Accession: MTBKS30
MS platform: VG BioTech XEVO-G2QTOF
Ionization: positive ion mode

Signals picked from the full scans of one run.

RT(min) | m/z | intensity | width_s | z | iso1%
9.45 | 91.503 | 3.2e2 | 2 | - | -
9.45 | 213.187 | 1.1e2 | 2 | - | -
9.46 | 140.994 | 1.4e2 | 1 | - | -
9.46 | 255.238 | 1.5e2 | 3 | - | -
9.47 | 223.983 | 1.5e2 | 2 | - | -
9.48 | 113.017 | 3.4e2 | 4 | - | -
9.48 | 160.981 | 1.1e2 | 3 | - | -
9.49 | 188.965 | 1.1e2 | 3 | - | -
9.49 | 130.049 | 1.8e2 | 1 | - | -
9.49 | 195.995 | 1.4e2 | 2 | - | -
9.49 | 185.984 | 1.1e2 | 4 | - | -
9.50 | 449.111 | 2.0e2 | 2 | - | -
9.50 | 99.511 | 1.1e2 | 4 | - | -
9.50 | 190.956 | 1.5e2 | 3 | - | -
9.50 | 142.991 | 1.3e2 | 3 | - | -
9.51 | 141.982 | 1.9e2 | 3 | - | -
9.51 | 223.986 | 1.6e2 | 3 | - | -
9.51 | 171.150 | 1.2e2 | 4 | - | -
9.52 | 148.062 | 2.2e2 | 1 | - | -
9.52 | 156.989 | 1.7e2 | 2 | - | -
9.52 | 102.034 | 1.3e2 | 7 | - | -
9.52 | 101.071 | 1.1e2 | 3 | - | -
9.53 | 91.505 | 2.9e2 | 3 | - | -
9.53 | 255.232 | 2.4e2 | 2 | - | -
9.53 | 195.989 | 1.3e2 | 2 | - | -
9.53 | 149.925 | 1.2e2 | 1 | - | -
9.54 | 158.962 | 2.5e2 | 4 | - | -
9.54 | 200.129 | 1.3e2 | 2 | - | -
9.54 | 186.953 | 1.2e2 | 1 | - | -
9.55 | 223.990 | 2.5e2 | 4 | - | -
9.55 | 281.246 | 1.8e2 | 3 | - | -
9.55 | 255.229 | 3.2e2 | 2 | - | -
9.55 | 131.533 | 1.9e2 | 4 | - | -
9.55 | 151.036 | 1.4e2 | 3 | - | -
9.55 | 91.501 | 2.1e2 | 3 | - | -
9.55 | 90.511 | 1.8e2 | 4 | - | -
9.55 | 186.974 | 1.6e2 | 4 | - | -
9.55 | 132.530 | 1.6e2 | 3 | - | -
9.58 | 227.202 | 1.3e2 | 3 | - | -
9.58 | 165.982 | 1.2e2 | 5 | - | -
9.58 | 224.167 | 1.1e2 | 3 | - | -
9.59 | 94.044 | 1.9e2 | 3 | - | -
9.59 | 190.958 | 1.5e2 | 4 | - | -
9.59 | 355.096 | 1.2e2 | 3 | - | -
9.59 | 154.990 | 1.2e2 | 2 | - | -
9.59 | 279.231 | 2.4e2 | 1 | - | -
9.59 | 156.991 | 1.8e2 | 5 | - | -
9.59 | 186.983 | 3.0e2 | 7 | - | -
9.59 | 141.982 | 2.4e2 | 4 | - | -
9.59 | 171.144 | 1.7e2 | 1 | - | -
9.59 | 140.993 | 1.4e2 | 1 | - | -
9.59 | 188.956 | 1.1e2 | 4 | - | -
9.60 | 153.127 | 1.4e2 | 1 | - | -
9.60 | 188.960 | 1.5e2 | 2 | - | -
9.61 | 113.014 | 1.8e2 | 3 | - | -
9.61 | 128.105 | 1.1e2 | 3 | - | -
9.62 | 186.979 | 3.4e2 | 1 | - | -
9.62 | 182.957 | 1.3e2 | 3 | - | -
9.62 | 140.995 | 2.0e2 | 4 | - | -
9.63 | 91.501 | 2.2e2 | 3 | - | -
9.63 | 449.107 | 1.1e2 | 3 | - | -
9.64 | 156.989 | 2.3e2 | 1 | - | -
9.64 | 114.016 | 1.5e2 | 1 | - | -
9.64 | 279.228 | 1.1e2 | 2 | - | -
9.64 | 128.109 | 1.2e2 | 2 | - | -
9.65 | 176.089 | 1.1e2 | 2 | - | -
9.65 | 186.977 | 2.2e2 | 1 | - | -
9.65 | 354.410 | 2.1e2 | 1 | - | -
9.65 | 131.532 | 1.9e2 | 3 | - | -
9.65 | 195.991 | 1.5e2 | 1 | - | -
9.65 | 147.928 | 1.3e2 | 4 | - | -
9.66 | 85.076 | 1.2e2 | 1 | - | -
9.67 | 149.930 | 2.0e2 | 3 | - | -
9.67 | 163.039 | 3.6e2 | 1 | - | -
9.67 | 158.985 | 1.5e2 | 2 | - | -
9.67 | 223.990 | 1.5e2 | 3 | - | -
9.68 | 354.406 | 2.8e2 | 2 | - | -
9.68 | 141.985 | 2.1e2 | 1 | - | -
9.68 | 143.959 | 1.4e2 | 2 | - | -
9.68 | 148.061 | 2.5e2 | 1 | - | -
9.68 | 112.521 | 2.2e2 | 2 | - | -
9.68 | 284.918 | 1.2e2 | 3 | - | -
9.69 | 188.956 | 1.8e2 | 4 | - | -
9.69 | 281.249 | 2.5e2 | 3 | - | -
9.70 | 186.984 | 3.0e2 | 3 | - | -
9.70 | 131.535 | 2.1e2 | 3 | - | -
9.70 | 182.963 | 1.5e2 | 6 | - | -
9.70 | 158.961 | 1.8e2 | 2 | - | -
9.70 | 156.992 | 1.5e2 | 2 | - | -
9.70 | 281.254 | 1.1e2 | 3 | - | -
9.71 | 130.050 | 1.5e2 | 2 | - | -
9.72 | 94.042 | 2.1e2 | 3 | 1 | 15
9.72 | 140.996 | 1.8e2 | 7 | - | -
9.72 | 195.991 | 1.5e2 | 5 | - | -
9.72 | 131.531 | 2.8e2 | 3 | - | -
9.72 | 141.987 | 2.0e2 | 5 | - | -
9.75 | 91.502 | 2.7e2 | 2 | - | -
9.75 | 102.033 | 1.9e2 | 2 | - | -
9.75 | 156.988 | 1.7e2 | 4 | - | -
9.75 | 110.023 | 1.7e2 | 3 | - | -
9.75 | 132.528 | 1.1e2 | 3 | - | -
9.75 | 171.146 | 1.1e2 | 6 | - | -
9.75 | 141.981 | 1.8e2 | 5 | - | -
9.76 | 255.234 | 3.4e2 | 3 | - | -
9.76 | 190.955 | 1.1e2 | 4 | - | -
9.77 | 112.518 | 3.0e2 | 1 | - | -
9.77 | 91.507 | 1.6e2 | 3 | - | -
9.77 | 94.044 | 2.0e2 | 1 | - | -
9.77 | 284.913 | 1.5e2 | 5 | - | -
9.77 | 281.245 | 1.5e2 | 5 | - | -
9.77 | 110.018 | 3.0e2 | 4 | - | -
9.77 | 130.049 | 1.9e2 | 1 | - | -
9.77 | 147.933 | 1.6e2 | 2 | - | -
9.77 | 160.099 | 1.1e2 | 5 | - | -
9.78 | 223.989 | 2.5e2 | 8 | - | -
9.78 | 148.060 | 1.7e2 | 2 | - | -
9.78 | 132.532 | 1.1e2 | 2 | - | -
9.78 | 283.261 | 1.8e2 | 4 | - | -
9.78 | 151.035 | 1.4e2 | 5 | - | -
9.78 | 158.984 | 1.1e2 | 2 | - | -
9.79 | 158.960 | 2.0e2 | 2 | - | -
9.79 | 101.071 | 2.3e2 | 1 | - | -
9.79 | 140.992 | 1.6e2 | 4 | - | -
9.80 | 141.986 | 1.9e2 | 3 | - | -
9.80 | 354.405 | 1.6e2 | 1 | - | -
9.80 | 128.108 | 1.5e2 | 1 | - | -
9.80 | 281.250 | 1.4e2 | 2 | - | -
9.80 | 190.960 | 1.1e2 | 2 | - | -
9.81 | 186.985 | 2.6e2 | 2 | - | -
9.81 | 110.020 | 2.1e2 | 1 | - | -
9.81 | 130.050 | 1.8e2 | 2 | - | -
9.81 | 147.935 | 1.6e2 | 1 | - | -
9.81 | 110.023 | 1.2e2 | 2 | - | -
9.81 | 283.268 | 1.1e2 | 2 | - | -
9.82 | 454.299 | 1.5e2 | 4 | - | -
9.82 | 114.017 | 1.1e2 | 5 | - | -
9.82 | 160.980 | 1.3e2 | 2 | - | -
9.83 | 131.534 | 2.9e2 | 3 | - | -
9.83 | 449.110 | 1.7e2 | 2 | - | -
9.83 | 355.102 | 1.3e2 | 2 | - | -
9.83 | 113.017 | 3.5e2 | 7 | - | -
9.83 | 151.034 | 1.2e2 | 2 | - | -
9.84 | 141.000 | 1.5e2 | 2 | - | -
9.84 | 190.956 | 1.2e2 | 2 | - | -
9.84 | 94.044 | 2.3e2 | 3 | - | -
9.84 | 148.057 | 1.4e2 | 3 | - | -
9.84 | 143.126 | 1.2e2 | 1 | - | -
9.85 | 147.931 | 1.8e2 | 2 | - | -
9.85 | 188.957 | 1.2e2 | 2 | - | -
9.85 | 255.229 | 3.1e2 | 3 | - | -
9.86 | 186.981 | 3.6e2 | 2 | - | -
9.86 | 91.008 | 1.2e2 | 1 | - | -
9.86 | 195.991 | 1.1e2 | 4 | - | -
9.86 | 497.352 | 1.5e2 | 3 | - | -
9.87 | 186.976 | 1.6e2 | 4 | - | -
9.88 | 279.236 | 2.4e2 | 7 | - | -
9.88 | 281.248 | 1.7e2 | 3 | - | -
9.88 | 141.982 | 1.8e2 | 5 | - | -
9.88 | 176.090 | 1.6e2 | 3 | - | -
9.88 | 171.147 | 1.1e2 | 6 | - | -
9.89 | 101.074 | 1.1e2 | 4 | - | -
9.89 | 449.114 | 1.2e2 | 3 | - | -
9.90 | 186.982 | 3.5e2 | 7 | - | -
9.90 | 335.194 | 1.2e2 | 5 | - | -
9.90 | 178.986 | 1.3e2 | 3 | - | -
9.92 | 158.960 | 1.8e2 | 2 | - | -
9.93 | 141.979 | 1.5e2 | 3 | - | -
9.93 | 283.268 | 1.3e2 | 4 | - | -
9.93 | 284.911 | 2.0e2 | 3 | - | -
9.93 | 153.125 | 1.5e2 | 3 | - | -
9.93 | 190.958 | 1.4e2 | 4 | - | -
9.94 | 283.257 | 1.2e2 | 4 | - | -
9.94 | 223.985 | 2.3e2 | 3 | - | -
9.94 | 188.957 | 1.3e2 | 4 | - | -
9.94 | 281.245 | 1.7e2 | 3 | - | -
9.94 | 449.113 | 1.4e2 | 4 | - | -
9.94 | 188.961 | 1.1e2 | 3 | - | -
9.95 | 111.518 | 2.8e2 | 2 | - | -
9.95 | 279.230 | 2.7e2 | 6 | - | -
9.95 | 251.133 | 1.5e2 | 4 | - | -
9.95 | 163.044 | 1.1e2 | 2 | - | -
9.95 | 151.034 | 1.1e2 | 3 | - | -
9.95 | 283.264 | 1.7e2 | 2 | - | -
9.96 | 223.990 | 3.4e2 | 1 | - | -
9.96 | 130.047 | 2.4e2 | 3 | - | -
9.96 | 149.931 | 1.5e2 | 1 | - | -
9.97 | 158.958 | 1.3e2 | 2 | - | -
9.97 | 255.232 | 3.0e2 | 9 | - | -
9.97 | 91.506 | 2.3e2 | 2 | - | -
9.97 | 200.132 | 1.7e2 | 1 | - | -
9.97 | 123.115 | 1.1e2 | 2 | - | -
9.98 | 255.224 | 2.4e2 | 4 | - | -
10.00 | 223.986 | 2.0e2 | 2 | - | -
10.00 | 185.987 | 1.2e2 | 1 | - | -
10.00 | 113.020 | 1.9e2 | 3 | - | -
10.00 | 279.235 | 1.5e2 | 3 | - | -
10.00 | 190.960 | 1.3e2 | 2 | - | -
10.01 | 225.190 | 1.1e2 | 2 | - | -
10.01 | 335.209 | 1.1e2 | 2 | - | -
10.01 | 149.930 | 1.3e2 | 2 | - | -
10.01 | 102.035 | 1.1e2 | 2 | - | -
10.02 | 223.991 | 2.9e2 | 3 | - | -
10.02 | 648.215 | 1.2e2 | 2 | - | -
10.02 | 112.521 | 2.6e2 | 1 | - | -
10.02 | 140.996 | 2.2e2 | 1 | - | -
10.02 | 283.267 | 1.6e2 | 2 | - | -
10.02 | 90.500 | 2.4e2 | 2 | - | -
10.03 | 94.046 | 2.7e2 | 2 | - | -
10.03 | 190.957 | 2.0e2 | 1 | - | -
10.03 | 182.959 | 1.7e2 | 6 | - | -
10.03 | 284.910 | 1.6e2 | 6 | - | -
10.04 | 279.225 | 1.5e2 | 5 | - | -
10.04 | 91.005 | 1.3e2 | 2 | - | -
10.04 | 158.959 | 1.3e2 | 1 | - | -
10.04 | 381.076 | 1.1e2 | 3 | - | -
10.04 | 279.166 | 2.5e2 | 3 | - | -
10.04 | 205.084 | 1.5e2 | 3 | - | -
10.05 | 85.079 | 1.2e2 | 1 | - | -
10.06 | 156.988 | 2.3e2 | 6 | - | -
10.06 | 101.070 | 1.8e2 | 3 | - | -
10.06 | 256.914 | 1.4e2 | 2 | - | -
10.06 | 158.984 | 1.3e2 | 1 | - | -
10.06 | 223.982 | 1.6e2 | 4 | - | -
10.06 | 182.963 | 1.5e2 | 4 | - | -
10.06 | 449.107 | 1.3e2 | 1 | - | -
10.06 | 142.994 | 1.2e2 | 3 | - | -
10.07 | 141.981 | 2.1e2 | 7 | - | -
10.07 | 153.135 | 1.1e2 | 4 | - | -
10.07 | 185.991 | 1.1e2 | 6 | - | -
10.10 | 91.503 | 3.4e2 | 4 | - | -
10.10 | 317.114 | 2.1e2 | 4 | - | -
10.10 | 128.107 | 1.9e2 | 2 | - | -
10.10 | 149.930 | 1.5e2 | 5 | - | -
10.10 | 109.521 | 1.4e2 | 5 | - | -
10.10 | 190.958 | 2.2e2 | 4 | - | -
10.10 | 140.993 | 2.1e2 | 9 | - | -
10.10 | 279.149 | 1.3e2 | 3 | - | -
10.10 | 186.988 | 1.2e2 | 3 | - | -
10.10 | 85.074 | 1.2e2 | 3 | - | -
10.10 | 113.016 | 3.1e2 | 11 | - | -
10.10 | 182.967 | 1.2e2 | 3 | - | -
10.11 | 279.231 | 2.0e2 | 4 | - | -
10.11 | 205.088 | 1.3e2 | 3 | - | -
10.12 | 279.158 | 3.7e2 | 5 | - | -
10.12 | 283.266 | 3.6e2 | 3 | - | -
10.12 | 223.989 | 2.4e2 | 4 | - | -
10.12 | 101.073 | 1.5e2 | 2 | - | -
10.12 | 174.958 | 1.1e2 | 1 | - | -
10.12 | 140.999 | 1.4e2 | 1 | - | -
10.12 | 94.045 | 2.4e2 | 4 | - | -
10.12 | 110.020 | 2.1e2 | 4 | - | -
10.12 | 132.532 | 1.4e2 | 2 | - | -
10.12 | 143.960 | 1.1e2 | 6 | - | -
10.13 | 85.077 | 1.5e2 | 2 | - | -
10.13 | 165.983 | 1.2e2 | 2 | - | -
10.13 | 99.514 | 1.2e2 | 4 | - | -
10.14 | 449.109 | 2.0e2 | 2 | - | -
10.14 | 267.270 | 1.3e2 | 6 | - | -
10.14 | 203.565 | 1.1e2 | 1 | - | -
10.14 | 381.081 | 1.3e2 | 2 | - | -
10.14 | 200.130 | 1.8e2 | 1 | - | -
10.14 | 224.164 | 1.3e2 | 2 | - | -
10.14 | 182.960 | 1.2e2 | 2 | - | -
10.14 | 142.989 | 1.1e2 | 3 | - | -
10.15 | 140.989 | 1.3e2 | 2 | - | -
10.16 | 148.060 | 2.3e2 | 1 | - | -
10.16 | 163.043 | 2.2e2 | 2 | - | -
10.16 | 114.017 | 1.3e2 | 2 | - | -
10.16 | 131.533 | 2.6e2 | 4 | - | -
10.16 | 141.985 | 2.1e2 | 7 | - | -
10.16 | 99.511 | 1.1e2 | 2 | - | -
10.17 | 223.992 | 3.0e2 | 1 | - | -
10.17 | 188.962 | 2.2e2 | 2 | - | -
10.17 | 281.248 | 1.6e2 | 3 | - | -
10.17 | 190.954 | 1.2e2 | 4 | - | -
10.17 | 188.956 | 2.2e2 | 5 | - | -
10.18 | 182.963 | 1.6e2 | 5 | - | -
10.18 | 130.051 | 2.6e2 | 2 | - | -
10.18 | 128.106 | 1.3e2 | 4 | - | -
10.19 | 101.069 | 2.4e2 | 1 | - | -
10.20 | 147.930 | 1.3e2 | 3 | - | -
10.20 | 223.988 | 2.4e2 | 2 | - | -
10.20 | 91.006 | 1.5e2 | 1 | - | -
10.20 | 195.997 | 1.1e2 | 2 | - | -
10.21 | 284.908 | 2.3e2 | 2 | - | -
10.21 | 148.062 | 1.8e2 | 2 | - | -
10.21 | 91.506 | 1.8e2 | 1 | - | -
10.21 | 102.032 | 1.1e2 | 3 | - | -
10.22 | 182.958 | 1.5e2 | 2 | - | -
10.22 | 160.095 | 1.2e2 | 4 | - | -
10.22 | 449.103 | 1.7e2 | 1 | - | -
10.22 | 130.047 | 1.4e2 | 1 | - | -
10.22 | 149.929 | 1.2e2 | 4 | - | -
10.22 | 141.982 | 2.3e2 | 6 | - | -
10.22 | 110.021 | 1.9e2 | 6 | - | -
10.22 | 351.285 | 1.6e2 | 3 | - | -
10.22 | 114.015 | 1.2e2 | 1 | - | -
10.23 | 190.957 | 1.6e2 | 4 | - | -
10.23 | 224.164 | 1.5e2 | 3 | - | -
10.24 | 200.129 | 2.0e2 | 2 | - | -
10.24 | 158.987 | 1.3e2 | 1 | - | -
10.24 | 279.234 | 2.3e2 | 2 | - | -
10.24 | 449.117 | 2.3e2 | 1 | - | -
10.24 | 223.985 | 2.0e2 | 3 | - | -
10.24 | 151.031 | 1.3e2 | 4 | - | -
10.24 | 151.036 | 1.6e2 | 5 | - | -
10.24 | 91.506 | 1.6e2 | 2 | - | -
10.25 | 148.059 | 2.3e2 | 3 | - | -
10.25 | 182.961 | 1.9e2 | 3 | - | -
10.25 | 132.531 | 1.9e2 | 4 | - | -
10.25 | 160.982 | 1.4e2 | 2 | - | -
10.25 | 255.236 | 1.3e2 | 3 | - | -
10.25 | 143.124 | 1.3e2 | 6 | - | -
10.25 | 188.963 | 1.2e2 | 2 | - | -
10.27 | 143.128 | 1.4e2 | 4 | - | -
10.27 | 381.088 | 1.3e2 | 2 | - | -
10.27 | 160.098 | 1.2e2 | 3 | - | -
10.28 | 130.049 | 1.8e2 | 4 | - | -
10.28 | 449.107 | 1.6e2 | 3 | - | -
10.28 | 321.220 | 1.1e2 | 3 | - | -
10.28 | 284.913 | 2.4e2 | 3 | - | -
10.28 | 284.265 | 1.5e2 | 4 | - | -
10.28 | 176.090 | 1.2e2 | 3 | - | -
10.28 | 89.505 | 1.1e2 | 1 | - | -
10.29 | 94.045 | 2.0e2 | 2 | - | -
10.29 | 351.292 | 2.3e2 | 5 | - | -
10.29 | 281.251 | 1.3e2 | 6 | - | -
10.29 | 130.053 | 1.2e2 | 1 | - | -
10.30 | 223.989 | 2.8e2 | 2 | - | -
10.30 | 297.242 | 1.8e2 | 4 | - | -
10.30 | 188.958 | 1.7e2 | 4 | - | -
10.30 | 223.992 | 3.2e2 | 3 | - | -
10.30 | 131.532 | 2.7e2 | 4 | - | -
10.30 | 102.032 | 1.2e2 | 1 | - | -
10.30 | 160.984 | 1.3e2 | 2 | - | -
10.30 | 352.296 | 1.1e2 | 2 | - | -
10.31 | 140.996 | 1.9e2 | 1 | - | -
10.31 | 186.981 | 3.6e2 | 10 | - | -
10.31 | 158.960 | 1.8e2 | 2 | - | -
10.31 | 251.132 | 1.2e2 | 2 | - | -
10.31 | 149.928 | 1.2e2 | 3 | - | -
10.32 | 284.909 | 1.7e2 | 2 | - | -
10.32 | 255.235 | 1.7e2 | 1 | - | -
10.32 | 449.098 | 1.5e2 | 3 | - | -
10.33 | 91.501 | 2.4e2 | 2 | - | -
10.34 | 190.963 | 1.9e2 | 1 | - | -
10.34 | 355.095 | 1.8e2 | 2 | - | -
10.34 | 156.988 | 1.4e2 | 3 | - | -
10.34 | 141.983 | 2.1e2 | 1 | - | -
10.34 | 110.019 | 1.7e2 | 4 | - | -
10.34 | 281.246 | 1.5e2 | 2 | - | -
10.34 | 328.317 | 1.2e2 | 1 | - | -
10.35 | 251.136 | 1.2e2 | 2 | - | -
10.35 | 163.039 | 3.2e2 | 5 | - | -
10.35 | 158.960 | 2.2e2 | 1 | - | -
10.35 | 101.071 | 1.8e2 | 2 | - | -
10.35 | 130.052 | 1.8e2 | 3 | - | -
10.35 | 128.103 | 1.2e2 | 2 | - | -
10.36 | 351.284 | 2.8e2 | 2 | - | -
10.36 | 381.083 | 1.8e2 | 1 | - | -
10.36 | 256.915 | 1.1e2 | 1 | - | -
10.36 | 255.232 | 2.1e2 | 1 | - | -
10.36 | 188.960 | 1.7e2 | 2 | - | -
10.37 | 200.127 | 2.1e2 | 3 | - | -
10.37 | 147.931 | 1.3e2 | 5 | - | -
10.38 | 131.532 | 2.7e2 | 3 | - | -
10.38 | 182.961 | 2.5e2 | 2 | - | -
10.38 | 279.232 | 1.7e2 | 3 | - | -
10.38 | 160.095 | 1.6e2 | 2 | - | -
10.38 | 132.531 | 1.6e2 | 1 | - | -
10.39 | 110.020 | 2.2e2 | 2 | - | -
10.39 | 130.048 | 2.4e2 | 1 | - | -
10.39 | 188.956 | 1.3e2 | 2 | - | -
10.39 | 85.074 | 1.2e2 | 2 | - | -
10.39 | 165.982 | 1.1e2 | 3 | - | -
10.40 | 195.993 | 1.5e2 | 1 | - | -
10.40 | 224.166 | 1.5e2 | 1 | - | -
10.40 | 284.911 | 1.8e2 | 1 | - | -
10.40 | 156.986 | 1.6e2 | 2 | - | -
10.40 | 102.127 | 1.3e2 | 7 | - | -
10.41 | 163.035 | 3.0e2 | 5 | - | -
10.41 | 151.032 | 1.4e2 | 4 | - | -
10.41 | 648.219 | 1.2e2 | 2 | - | -
10.41 | 176.093 | 1.2e2 | 3 | - | -
10.41 | 149.930 | 1.1e2 | 4 | - | -
10.41 | 90.500 | 2.3e2 | 3 | - | -
10.41 | 141.980 | 1.8e2 | 3 | - | -
10.41 | 449.106 | 1.7e2 | 4 | - | -
10.42 | 131.533 | 3.4e2 | 10 | - | -
10.42 | 140.994 | 2.3e2 | 7 | - | -
10.42 | 131.530 | 1.5e2 | 4 | - | -
10.44 | 94.045 | 2.7e2 | 2 | - | -
10.44 | 163.044 | 1.2e2 | 3 | - | -
10.45 | 102.033 | 1.1e2 | 4 | - | -
10.45 | 301.218 | 1.7e2 | 4 | - | -
10.45 | 297.241 | 1.3e2 | 3 | - | -
10.46 | 148.060 | 2.7e2 | 4 | - | -
10.46 | 139.991 | 2.1e2 | 4 | - | -
10.46 | 281.255 | 1.3e2 | 4 | - | -
10.46 | 353.089 | 1.3e2 | 2 | - | -
